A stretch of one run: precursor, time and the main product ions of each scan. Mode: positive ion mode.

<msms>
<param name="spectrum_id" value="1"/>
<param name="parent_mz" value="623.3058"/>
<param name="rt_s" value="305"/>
<mz_array>623.3032 435.2018 437.2174 211.0933 191.1091 171.1042 209.0743 621.3732 436.2031 567.3453 263.0856 609.3267 373.6761 525.6511 605.3284 95.0411 621.3270 107.0859 249.1823 211.1613 153.1292 283.2063 310.1887 333.1584 360.6831 391.2443 604.3549 79.0566 245.1355 393.1959 438.1460 621.4182 215.1036 219.1384 234.1507 465.2349</mz_array>
<intensity_array>100 14 13 10 9 8 8 6 6 6 6 6 5 5 5 5 5 5 5 5 5 5 5 5 5 5 5 4 4 4 4 4 4 4 4 4</intensity_array>
</msms>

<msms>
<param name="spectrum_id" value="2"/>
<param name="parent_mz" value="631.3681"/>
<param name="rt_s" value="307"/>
<mz_array>227.1301 629.3849 369.2256 163.1126 171.0978 471.2606 245.1297 441.2499 613.3429 388.2419 127.1134 269.0571 379.2052 125.0940 631.3620 615.3528 377.1178 615.3827 594.3550 629.4262 189.1108 614.3583 207.1436 185.0922 367.2160 181.1208 597.3196 593.3190 611.3979 213.1079 377.3112 595.3847 142.0624 197.0571 277.1694 387.1811</mz_array>
<intensity_array>100 50 49 44 43 42 39 38 37 36 35 33 33 32 31 30 28 28 27 26 25 25 25 23 23 23 23 22 22 21 21 21 21 21 21 21</intensity_array>
</msms>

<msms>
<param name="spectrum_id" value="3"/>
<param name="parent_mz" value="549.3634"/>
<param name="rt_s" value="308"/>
<mz_array>547.3614 547.2807 425.2574 448.2709 266.1741 278.1917 535.3339 190.7844 315.2317 529.3481 299.1459 190.1194 97.1023 205.1622 399.1877 515.2994 531.3629 533.3704 110.0678 183.1048 195.0997 487.3029 275.2070 361.2015 365.1923 127.0820 214.1409 216.1827 267.1551 471.3070 475.2668 477.8144 189.0938 386.2257 87.0415 167.1061</mz_array>
<intensity_array>100 60 29 29 27 27 27 26 26 26 26 25 23 23 23 23 23 23 23 23 23 23 22 22 22 21 21 21 21 21 21 21 20 20 20 20</intensity_array>
</msms>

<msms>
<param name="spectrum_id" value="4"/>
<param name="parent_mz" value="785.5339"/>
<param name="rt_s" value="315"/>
<mz_array>268.2632 371.3249 372.3297 269.2675 393.3087 335.3259 177.0594 345.1778 506.2210 767.4258 729.4337 371.2178 781.4136 373.3157 785.5247 176.1146 477.2415 477.2806 501.2731 783.4717 227.1201 270.2216 179.0924 210.1590 239.1728 260.2046 270.2509 277.1572 509.3309 781.4525 489.2187 768.5131 783.5317 270.2779 335.1910 373.3426</mz_array>
<intensity_array>100 84 35 28 21 14 11 9 9 9 8 8 8 8 8 7 7 7 7 7 7 7 7 7 7 7 7 7 7 6 6 6 6 6 6 6</intensity_array>
</msms>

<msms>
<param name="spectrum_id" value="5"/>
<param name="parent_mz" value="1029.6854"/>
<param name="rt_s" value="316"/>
<mz_array>268.2638 371.3269 269.2672 372.3328 393.3084 270.2744 373.3923 373.3432 477.2715 584.2795 269.1820 227.1335 763.6343 347.7055 95.0840 275.1614 307.2049 431.2713 268.3205 315.1794 435.1967 223.1309 371.2520 455.2135 527.1785 768.4572 203.0289 184.0739 470.2710 386.2188 402.2560 421.2638 513.3654 529.2748 662.2222 734.4220</mz_array>
<intensity_array>100 81 27 23 13 7 6 5 5 5 5 5 5 4 4 4 4 4 4 4 4 4 4 4 4 4 3 3 3 3 3 3 3 3 3 3</intensity_array>
</msms>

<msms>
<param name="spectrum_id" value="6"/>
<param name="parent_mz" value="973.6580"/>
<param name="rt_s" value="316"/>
<mz_array>371.3279 268.2653 393.3103 372.3273 267.1568 166.1276 395.3203 371.3703 480.3349 730.4660 368.2497 269.2687 390.2172 416.2106 155.1073 283.1870 373.3230 459.3230 177.0857 257.1487 277.2531 379.7339 534.2759 205.1227 245.1286 376.2184 441.2498 565.3821 636.3790 814.8811 200.1054 208.1112 227.1439 231.1018 262.1579 309.1942</mz_array>
<intensity_array>100 78 56 53 21 19 19 19 18 18 17 17 17 17 16 16 16 16 15 15 15 15 15 15 15 15 15 15 15 15 14 14 14 14 14 14</intensity_array>
</msms>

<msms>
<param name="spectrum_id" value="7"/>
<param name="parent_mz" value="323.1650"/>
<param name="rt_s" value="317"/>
<mz_array>323.1629 161.0965 296.1362 312.1526 159.0907 203.0823 176.0848 136.0510 281.0823 202.0917 307.2192 101.0608 133.0628 293.1793 185.0988 197.1132 93.0654 121.1016 161.0611 188.0805 205.1023 230.1275 156.0560 190.9523 255.1020 109.1046 223.0798 233.1280 307.1924 83.0491 145.1241 169.1206 173.0984 131.0821 147.0811 171.0764</mz_array>
<intensity_array>100 24 19 18 16 16 16 15 15 14 14 14 13 13 13 13 13 13 13 13 13 13 12 12 12 12 12 12 12 11 11 11 11 11 11 11</intensity_array>
</msms>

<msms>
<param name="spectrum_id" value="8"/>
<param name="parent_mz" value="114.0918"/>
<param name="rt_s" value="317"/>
<mz_array>114.0910 112.4730</mz_array>
<intensity_array>100 5</intensity_array>
</msms>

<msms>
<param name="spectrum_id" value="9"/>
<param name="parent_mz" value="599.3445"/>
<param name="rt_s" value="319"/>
<mz_array>227.1280 581.3296 373.2218 163.1124 355.2122 313.3190 141.0934 157.0978 599.3461 596.3000 171.0998 127.0754 321.2144 133.1056 561.3764 165.1611 201.1234 217.1415 369.2427 131.0868 185.1576 219.1416 279.1627 453.2451 151.1129 107.0901 125.0986 153.1220 213.1109 353.1777 545.3752 110.1013 150.1353 395.2302 397.0282 563.3895</mz_array>
<intensity_array>100 59 54 46 44 43 37 35 35 34 33 31 31 31 30 28 28 28 28 26 26 26 26 26 25 24 24 24 24 24 24 23 23 23 23 23</intensity_array>
</msms>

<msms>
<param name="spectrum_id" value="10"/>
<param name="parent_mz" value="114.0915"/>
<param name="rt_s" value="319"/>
<mz_array>114.0930 114.1287 114.2521 113.9734</mz_array>
<intensity_array>100 22 13 9</intensity_array>
</msms>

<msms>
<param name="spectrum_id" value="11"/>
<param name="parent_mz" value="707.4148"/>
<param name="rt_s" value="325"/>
<mz_array>149.0582 315.1197 184.0745 289.1805 371.1777 446.2655 267.1688 165.1249 227.1294 191.1034 390.2708 189.1143 125.9797 147.1268 587.3236 199.1761 349.1800 365.1860 412.2006 109.0670 247.0646 693.3829 85.0628 118.0873 538.3646 150.0629 183.1088 208.1391 224.1694 253.0985 296.1701 337.1119 426.2636 450.6726 153.0946 193.1227</mz_array>
<intensity_array>100 30 13 13 12 11 11 10 9 9 9 8 8 8 8 8 8 8 8 7 7 7 7 7 7 7 7 7 7 7 7 7 7 7 7 7</intensity_array>
</msms>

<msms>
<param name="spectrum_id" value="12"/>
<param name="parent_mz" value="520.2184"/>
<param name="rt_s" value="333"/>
<mz_array>149.0604 193.0819 293.1032 360.2675 517.2822 233.1766 291.1912 125.0948 161.0939 105.0636 337.1274 259.2088 294.1655 99.0478 466.3138 501.3427 513.2468 106.0508 142.0838 233.0751 353.7427 423.2820 487.3492 229.1677 475.2903 150.0567 435.2039 499.3115 314.2354 349.1618 503.1994 518.3266 93.0692 301.0675 310.2133 314.2813</mz_array>
<intensity_array>100 42 30 27 23 18 18 17 17 16 16 16 16 15 15 15 15 14 14 14 14 14 14 13 13 13 13 13 13 13 13 13 12 12 12 12</intensity_array>
</msms>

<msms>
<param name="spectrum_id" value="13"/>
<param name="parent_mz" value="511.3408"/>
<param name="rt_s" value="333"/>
<mz_array>511.3390 467.2569 509.3471 95.0877 163.1033 153.1317 479.3565 141.0885 497.3716 219.1413 107.0715 143.1059 113.1329 175.1165 307.2426 309.2180 329.1504 459.3091 173.1407 185.1357 369.1972 439.3307 153.0972 159.1158 317.2077 159.0782 161.0914 248.1617 271.0994 466.2793 225.1936 337.2018 295.2390 159.1485 186.1342 205.1650</mz_array>
<intensity_array>100 49 48 43 35 30 30 28 28 27 26 26 25 25 24 23 23 23 23 23 23 23 22 22 22 21 21 21 21 21 20 20 20 19 19 19</intensity_array>
</msms>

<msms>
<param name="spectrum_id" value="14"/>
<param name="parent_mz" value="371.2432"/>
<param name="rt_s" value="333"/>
<mz_array>268.2649 371.2416 127.1089 269.2645 185.1031 195.1441 211.2076 121.0534 259.0902 355.2927 117.1372 259.2088 265.2489 369.2952 125.0940 95.0857 326.2735 111.0435 353.2148 353.2479 189.1184 369.2533 199.0330 289.1761 167.1401 175.1086 298.2200 199.1314 231.1557 351.2749 243.1769 327.1518 336.2700 129.0562 183.0901 333.2167</mz_array>
<intensity_array>100 32 15 15 13 11 11 10 10 9 9 9 9 9 9 8 8 8 8 8 8 8 7 7 7 7 7 7 7 7 7 7 7 6 6 6</intensity_array>
</msms>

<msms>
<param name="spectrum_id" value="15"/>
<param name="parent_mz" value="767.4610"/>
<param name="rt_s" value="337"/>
<mz_array>767.4586 765.4521 227.1239 207.0998 353.2334 173.0990 302.8264 151.1108 343.2270 455.2734 579.3625 211.0607 437.2203 331.1308 747.4737 337.1774 493.3370 309.1910 461.2418 577.3832 751.4519 250.2122 354.2272 580.3413 438.2184 580.3922 732.3840 216.1395 291.1956 319.6644 359.2637 436.2571 513.2079 173.1488 258.1527 267.0334</mz_array>
<intensity_array>100 50 47 41 38 37 36 32 32 32 32 32 32 31 31 30 30 29 29 29 29 28 28 28 27 27 27 26 26 26 26 26 26 25 25 25</intensity_array>
</msms>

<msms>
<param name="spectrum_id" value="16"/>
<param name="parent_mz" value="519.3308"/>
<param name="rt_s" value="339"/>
<mz_array>184.0726 145.1070 111.0815 187.1030 201.1715 233.1283 517.3568 517.2924 217.1474 190.1114 451.3463 227.1245 471.3509 503.3448 95.0843 227.1479 241.1196 393.2044 189.0420 337.2645 484.3495 236.1207 105.0699 121.0601 125.0987 154.0946 169.0898 209.1494 419.2588 263.1678 481.2916 501.3345 169.1597 179.1107 193.1189 237.1899</mz_array>
<intensity_array>100 50 47 35 34 33 33 32 31 30 30 29 29 28 28 28 28 28 27 27 27 26 25 25 25 25 25 25 25 24 24 24 23 23 23 23</intensity_array>
</msms>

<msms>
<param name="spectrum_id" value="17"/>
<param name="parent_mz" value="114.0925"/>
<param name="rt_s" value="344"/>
<mz_array>114.0919 114.1203</mz_array>
<intensity_array>100 29</intensity_array>
</msms>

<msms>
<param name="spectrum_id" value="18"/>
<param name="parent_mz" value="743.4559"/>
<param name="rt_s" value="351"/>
<mz_array>227.1308 181.1219 415.2303 397.2175 107.0887 416.2344 313.2091 189.1125 171.1016 743.4610 707.4470 519.3238 679.9726 296.2977 607.3568 667.4204 95.0780 582.3641 741.4187 569.3294 293.1725 724.4487 741.4936 171.1285 199.1343 381.2238 387.2167 731.3475 270.1855 335.2352 398.2272 708.3970 191.1450 399.3621 468.3546 559.3126</mz_array>
<intensity_array>100 47 43 41 40 35 31 30 30 30 29 28 28 26 26 26 26 26 26 25 24 24 24 23 23 23 23 23 23 23 23 23 22 22 22 22</intensity_array>
</msms>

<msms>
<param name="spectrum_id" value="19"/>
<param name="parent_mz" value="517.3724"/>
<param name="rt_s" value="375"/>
<mz_array>517.3707 227.1269 89.0569 245.1435 125.0953 311.2579 481.3497 499.3650 515.3528 199.0998 395.1953 188.1067 228.1221 114.0984 133.0904 502.3627 97.0667 248.1107 121.0530 247.1956 497.3049 140.0327 207.1401 223.1505 324.1715 327.1940 134.0856 148.0410 265.1831 85.1032 174.1002 189.1112 209.1254 246.1478 362.3215 127.1028</mz_array>
<intensity_array>100 37 34 28 27 27 26 24 22 20 19 18 18 17 17 17 16 16 15 15 15 15 15 15 15 15 14 14 14 14 14 14 14 14 14 13</intensity_array>
</msms>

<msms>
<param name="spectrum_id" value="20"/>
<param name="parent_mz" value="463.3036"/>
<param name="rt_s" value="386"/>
<mz_array>463.3040 453.3370 329.1797 203.1138 245.1034 123.0424 265.1584 99.1164 176.1064 304.1580 321.0646 415.2500 239.9768 447.2307 127.0328 414.7205 133.0849 163.0031 293.1967 135.0865 189.1269 270.1497 270.2152 316.2017 327.1451 346.1472 105.0331 177.0802 271.0801 343.2153 373.7152 461.2323 172.1332 207.1783 315.2286 460.1039</mz_array>
<intensity_array>100 10 9 9 9 8 8 8 8 8 8 8 8 8 7 7 7 7 7 7 7 7 7 7 7 7 6 6 6 6 6 6 6 6 6 6</intensity_array>
</msms>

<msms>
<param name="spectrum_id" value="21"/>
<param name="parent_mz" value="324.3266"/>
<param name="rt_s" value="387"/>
<mz_array>324.3272 155.1096 167.1427 175.0164 121.1016 223.2018 249.1825 271.1979 307.2585 82.9675 296.2254 315.1788 141.0910 294.1861 181.1632 99.1163 107.0839 221.2277 312.1210 203.9944 279.2357 307.7072 305.2354</mz_array>
<intensity_array>100 16 14 14 13 13 13 13 13 12 12 11 11 11 10 9 9 9 9 8 8 8 6</intensity_array>
</msms>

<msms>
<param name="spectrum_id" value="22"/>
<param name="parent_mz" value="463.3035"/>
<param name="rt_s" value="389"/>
<mz_array>463.3043 283.1786 461.2914 117.0855 459.2878 415.3691 105.0330 223.1155 239.1535 85.1034 337.1560 339.0512 89.0606 123.1174 100.0762 379.3140 312.0470 169.0171 283.2232 418.2680 159.1184 195.1358 362.3000 384.6892 460.7144 279.2290 364.3173 387.2832 123.0864 182.0811 305.1344 367.2331 427.2863 116.0642 133.0859 134.0883</mz_array>
<intensity_array>100 13 11 9 9 8 8 8 8 8 8 8 7 7 7 7 7 6 6 6 6 6 6 6 6 6 6 6 6 6 6 6 6 5 5 5</intensity_array>
</msms>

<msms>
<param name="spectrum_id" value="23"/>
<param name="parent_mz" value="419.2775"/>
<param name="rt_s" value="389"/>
<mz_array>419.2758 314.2143 219.1502 289.2067 163.0723 117.0726 85.1023 89.0577 141.0199 155.0972 290.1320 117.0898 169.0110 417.2545 293.2134 401.2180 202.1270 360.3278 401.3489 137.1379 153.0986 185.0029 291.1947 377.1644 87.0507 163.0283 177.1111 239.1473 275.1905 318.2017 415.2554 198.1182 253.1749 289.2947 290.2405 305.2144</mz_array>
<intensity_array>100 11 10 9 9 9 8 8 8 8 8 8 8 7 7 7 7 6 6 6 6 6 6 6 6 6 6 6 6 6 6 6 6 6 6 5</intensity_array>
</msms>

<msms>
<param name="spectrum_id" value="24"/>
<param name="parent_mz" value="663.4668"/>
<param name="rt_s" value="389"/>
<mz_array>663.4654 184.0732 661.4449 291.2287 455.2874 660.4078 660.5019 627.4255 185.0842 352.2536 534.3437 493.3443 89.0558 217.1589 221.1506 245.1374 166.0990 216.1008 516.8263 111.1170 127.1583 306.1371 437.3253 184.0399 214.1584 454.3504 149.0940 232.1348 357.2271 453.3491 455.3187 473.3065 626.3746 183.1009 305.1309 406.3955</mz_array>
<intensity_array>100 47 24 6 5 5 5 5 5 5 5 5 5 5 5 5 4 4 4 4 4 4 4 4 4 4 4 4 4 4 4 4 4 4 4 4</intensity_array>
</msms>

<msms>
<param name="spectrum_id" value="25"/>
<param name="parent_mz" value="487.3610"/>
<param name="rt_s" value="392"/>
<mz_array>487.3582 485.3423 133.0826 97.0669 177.1115 243.1052 151.0815 394.1991 311.2310 128.1504 193.1627 268.7238 337.2636 232.1344 234.1901 95.0817 109.0650 166.1270 444.3787 468.3323 195.1045 297.1717 315.2030 105.0716 131.0706 165.1275 346.2426 484.2956 99.1181 173.1375 285.1902 371.2506 393.2547 393.3337 480.3244 147.1316</mz_array>
<intensity_array>100 18 8 6 6 6 6 6 5 5 5 5 5 5 5 5 5 5 5 5 4 4 4 4 4 4 4 4 4 4 4 4 4 4 4 4</intensity_array>
</msms>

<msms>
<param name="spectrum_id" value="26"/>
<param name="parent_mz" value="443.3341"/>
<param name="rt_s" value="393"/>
<mz_array>443.3353 441.3197 111.1022 89.0595 143.0727 265.1611 115.0793 125.0581 425.3232 177.1355 105.0267 85.1051 350.2005 199.1312 239.1649 95.0820 127.1088 217.2027 427.3376 227.1341 244.1591 213.1626 265.2259 437.2625 123.1108 253.2222 282.1715 403.3377 111.1169 177.1116 273.1425 279.7148 301.2123 83.0908 134.0905 261.0683</mz_array>
<intensity_array>100 11 8 7 6 6 6 5 5 5 5 5 5 5 5 5 5 4 4 4 4 4 4 4 4 4 4 4 4 4 4 4 4 4 4 4</intensity_array>
</msms>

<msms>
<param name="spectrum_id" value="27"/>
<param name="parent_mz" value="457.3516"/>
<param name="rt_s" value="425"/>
<mz_array>457.3492 439.3250 353.3633 352.3564 437.3462 231.9194 95.0644 199.1679 177.2072 225.1697 439.3649 110.0928 211.0977 383.1908 234.1172 191.1835 177.1304 318.1875 119.0829 249.2641 317.2368 434.2075 87.0433 159.1184 421.3282 455.4163 83.0872 269.0833 395.3907 435.7151 91.0534 127.0798 161.1192 367.2979 412.3144 416.2787</mz_array>
<intensity_array>100 12 12 11 11 9 8 8 8 8 7 7 7 7 7 7 6 6 6 6 6 6 6 6 6 6 6 6 6 6 5 5 5 5 5 5</intensity_array>
</msms>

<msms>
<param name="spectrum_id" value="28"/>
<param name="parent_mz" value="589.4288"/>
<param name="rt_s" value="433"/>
<mz_array>589.4260 411.3629 412.3760 569.3643 411.3019 491.2974 175.0845 587.3903 119.0892 203.1245 151.0973 181.1253 271.2333 350.1534 428.3875 528.1461 95.0467 329.2040 201.0098 294.2094 400.2716 97.0747 135.0815 227.1265 272.2018 286.3110 393.2131 125.1027 197.0233 552.3719 327.1981 371.2488 403.2294 413.3333 429.3911 430.3683</mz_array>
<intensity_array>100 19 6 4 3 3 3 3 3 3 3 3 3 3 3 3 3 3 3 3 3 3 3 3 3 3 3 3 3 3 2 2 2 2 2 2</intensity_array>
</msms>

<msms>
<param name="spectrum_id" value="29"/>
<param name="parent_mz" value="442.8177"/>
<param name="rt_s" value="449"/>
<mz_array>133.0846 151.0951 329.1861 361.3330 329.6866 434.3023 434.2701 177.1156 172.1037 124.0778 298.1916 437.2329 101.0244 434.7988 276.1717 309.1904 127.1518 107.0697 224.9778 397.2329 99.1170 133.0040 178.1145 375.1898 121.0946 232.1343 318.1865 442.8198 85.0370 127.1130 162.9668</mz_array>
<intensity_array>100 89 82 78 70 66 56 52 46 44 41 41 40 40 38 38 37 36 36 36 35 35 35 35 34 34 34 34 33 33 32</intensity_array>
</msms>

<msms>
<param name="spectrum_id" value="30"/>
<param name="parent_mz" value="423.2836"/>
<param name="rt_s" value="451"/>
<mz_array>423.2815 405.3616 115.1106 133.0836 97.1062 195.1249 188.1036 245.1497 90.0622 283.1794 117.0962 157.1175 372.2530 167.0627 178.1282 123.1084 227.0562 406.3618 175.1296 305.1725 167.1863 291.1673 281.1623 135.1164 365.2662 420.7967 177.0984 221.2275 284.1689 109.1004 279.1190 291.2115 307.2529 372.1493 155.0177 194.9744</mz_array>
<intensity_array>100 64 36 36 27 27 27 27 26 26 25 25 25 24 23 22 22 22 21 21 20 20 19 19 18 18 17 17 17 17 17 17 17 17 15 15</intensity_array>
</msms>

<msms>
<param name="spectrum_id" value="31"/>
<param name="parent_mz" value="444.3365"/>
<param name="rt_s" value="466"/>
<mz_array>175.1329 117.0911 233.1762 173.1540 115.1120 157.1239 174.9397 282.1881 115.0757 118.0895 442.3664 429.3405 329.2403 102.0983 176.1138 101.0927 292.2589 415.1169 151.0758 234.1781 99.0805 116.1140 117.1435 173.1322 309.2318 405.2356 425.3752 77.0666 171.0892 292.2147 154.1930 159.1398 273.1490 158.1149 173.1086 174.1557</mz_array>
<intensity_array>100 97 48 42 40 23 22 17 17 17 16 15 14 14 14 14 14 14 13 13 12 12 12 12 12 12 12 12 12 11 11 11 11 11 11 11</intensity_array>
</msms>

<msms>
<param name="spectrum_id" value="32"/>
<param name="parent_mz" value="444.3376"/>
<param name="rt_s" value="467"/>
<mz_array>117.0919 175.1339 115.1116 233.1767 442.3627 173.1544 101.0952 115.0750 107.1373 177.0930 349.2544 117.0717 414.3423 119.0911 427.3515 117.1210 191.1860 231.1962 291.2197 102.1013 113.0057 174.1531 118.0982 367.2898 97.0610 173.1258 251.1875 311.2393 273.2543 155.0350 163.1374 289.2165 343.2697 428.3549 173.0851 215.1676</mz_array>
<intensity_array>100 56 55 33 29 16 14 13 12 12 11 11 11 10 10 10 10 10 10 9 9 9 9 9 9 9 9 9 8 8 8 8 8 8 8 8</intensity_array>
</msms>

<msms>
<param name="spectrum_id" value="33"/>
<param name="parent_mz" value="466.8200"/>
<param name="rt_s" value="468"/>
<mz_array>466.8197 115.1125 231.2048 389.2550 173.1522 239.1470 116.1142 301.7206 177.1142 243.1705 307.1619 272.1724 390.2433 123.0708 81.0316 107.0507 372.2028 372.2566 107.0837 271.1614 327.2127 328.3015 99.0725 193.1101 407.3051 169.1955</mz_array>
<intensity_array>100 20 15 12 11 8 8 8 7 7 7 7 6 6 6 6 6 6 6 6 6 6 5 5 5 5</intensity_array>
</msms>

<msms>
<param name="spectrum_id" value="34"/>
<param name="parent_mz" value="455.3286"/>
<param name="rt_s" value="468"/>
<mz_array>115.1132 173.1545 175.1330 117.0921 231.1976 81.0302 233.1775 174.1555 291.2158 429.2841 307.2480 349.2603 289.2427 115.0730 234.1834 407.3036 117.0736 186.1261 455.3312 101.0962 369.2717 427.3010 102.1005 193.1425 282.2856 383.1714 139.1509 247.1902 249.2058 118.0975 251.1829 375.3528 453.3492 97.0986 116.1158 232.1621</mz_array>
<intensity_array>100 87 68 58 49 47 43 39 30 30 28 27 25 23 22 21 19 18 18 16 16 15 15 14 13 13 13 13 13 13 13 13 12 12 12 12</intensity_array>
</msms>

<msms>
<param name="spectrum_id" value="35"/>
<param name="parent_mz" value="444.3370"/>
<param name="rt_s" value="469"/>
<mz_array>117.0920 115.1136 444.3404 442.3524 175.1335 233.1797 427.3618 115.0765 176.1353 441.3521 149.0974 367.2675 85.1052 173.1544 350.2606 101.0968 152.1501 231.1346 400.3561 93.0769 369.3198 429.3618 442.2889 196.1470 247.2059 247.2417 407.3155 138.0958 186.9938 233.0429 409.3679 435.1210 151.1054 177.1622 191.1780 436.9507</mz_array>
<intensity_array>100 57 56 49 30 27 27 26 26 24 20 20 19 19 18 17 17 17 17 16 16 16 16 16 16 16 16 15 15 15 15 15 14 14 14 14</intensity_array>
</msms>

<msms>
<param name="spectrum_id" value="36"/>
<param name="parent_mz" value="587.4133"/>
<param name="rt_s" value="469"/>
<mz_array>587.4145 568.4986 95.0858 505.3148 510.4670 551.3813 585.2986 133.0882 280.2650 252.2253 585.2631 261.1780 206.9918 263.2419 330.2622 439.3393 567.3809 570.4447 185.0734 254.1487 299.2734 513.3417 584.8643 89.0502 337.0886 457.3694 506.2016 117.0898 233.1672 261.1137 312.2604 454.0406 461.2874 249.2296 510.4363 561.4056</mz_array>
<intensity_array>100 16 16 14 13 12 12 12 11 11 11 10 10 10 10 10 10 10 9 9 9 9 9 9 9 9 9 8 8 8 8 8 8 8 8 8</intensity_array>
</msms>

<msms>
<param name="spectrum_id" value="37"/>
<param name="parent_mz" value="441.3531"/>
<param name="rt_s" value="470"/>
<mz_array>441.3554 439.4991 175.1327 115.0792 117.0940 99.0844 406.4111 133.0869 201.1597 165.1633 195.0967 91.0533 323.2801 109.0879 211.1321 265.2421 196.1328 115.1113 180.9968 339.2928 425.3738 109.0629 218.8111 410.9968 439.2635 439.8439 275.1241 306.1263 381.3642 171.0788 243.2109 259.1700 173.1532 361.3336 422.3953 169.1230</mz_array>
<intensity_array>100 17 12 8 8 6 6 6 6 6 5 5 5 5 5 5 5 5 5 5 5 5 5 4 4 4 4 4 4 4 4 4 3 3 3 3</intensity_array>
</msms>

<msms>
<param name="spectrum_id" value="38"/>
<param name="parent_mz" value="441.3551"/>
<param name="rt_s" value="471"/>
<mz_array>441.3542 439.5055 438.5034 439.3201 173.1034 203.2012 274.0186 83.0871 439.3438 117.0870 121.0992 173.1322 436.8585 187.0235 235.1724 253.0447 137.1470 177.1619 95.0449 123.1017 439.3286 87.1101 109.1107 169.0531 404.2220 204.1107 439.2843 133.0849 175.1347 187.1460 217.1792 425.3760 215.1822 401.0930 437.4247 295.2592</mz_array>
<intensity_array>100 24 21 14 12 11 11 11 11 10 10 10 9 9 9 9 8 8 8 8 8 8 8 8 8 7 7 7 7 7 7 7 6 6 6 6</intensity_array>
</msms>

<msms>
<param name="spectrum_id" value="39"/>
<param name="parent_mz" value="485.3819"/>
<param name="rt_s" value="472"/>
<mz_array>485.3820 126.0982 449.3420 214.9340 123.0774 329.2115 117.0918 229.1645 101.0987 254.0214 317.0656 320.2935 177.1037 390.3732 143.1038 445.2943 482.3211 89.0576 261.1036 464.4101 173.1427 239.2364 483.3626 233.1703 405.3599 425.3349 482.3561 93.0672 163.1044 175.1295 311.2486 327.1082 483.4546 111.1148 329.1428 455.2927</mz_array>
<intensity_array>100 10 7 6 6 6 5 5 5 5 5 5 5 5 5 5 5 4 4 4 4 4 4 4 4 4 4 4 4 4 3 3 3 3 3 3</intensity_array>
</msms>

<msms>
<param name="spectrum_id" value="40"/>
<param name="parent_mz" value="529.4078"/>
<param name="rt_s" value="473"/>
<mz_array>529.4078 455.3521 509.3758 169.1826 151.1101 187.1491 195.1245 251.0813 351.1626 353.2967 157.1448 385.2475 123.0465 235.8448 377.2993 436.3342 449.3800 317.1684 527.2910 227.1190 282.0243 384.2943 468.3585 85.1033 172.1249 304.2997 437.3373 233.1734 109.1024 117.0875 215.1714 247.2055 356.3389 357.2493 527.3550 115.0707</mz_array>
<intensity_array>100 23 19 17 16 16 16 15 15 15 14 14 14 14 14 14 14 13 13 13 13 13 13 12 12 12 12 12 11 11 11 11 11 11 11 11</intensity_array>
</msms>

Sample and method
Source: Homo sapiens
Mass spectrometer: maXis
Clinical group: healthy
Material: skin swab, lower back
Method: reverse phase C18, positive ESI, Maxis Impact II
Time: Week 11
Study: Lululemon clothes study
MassIVE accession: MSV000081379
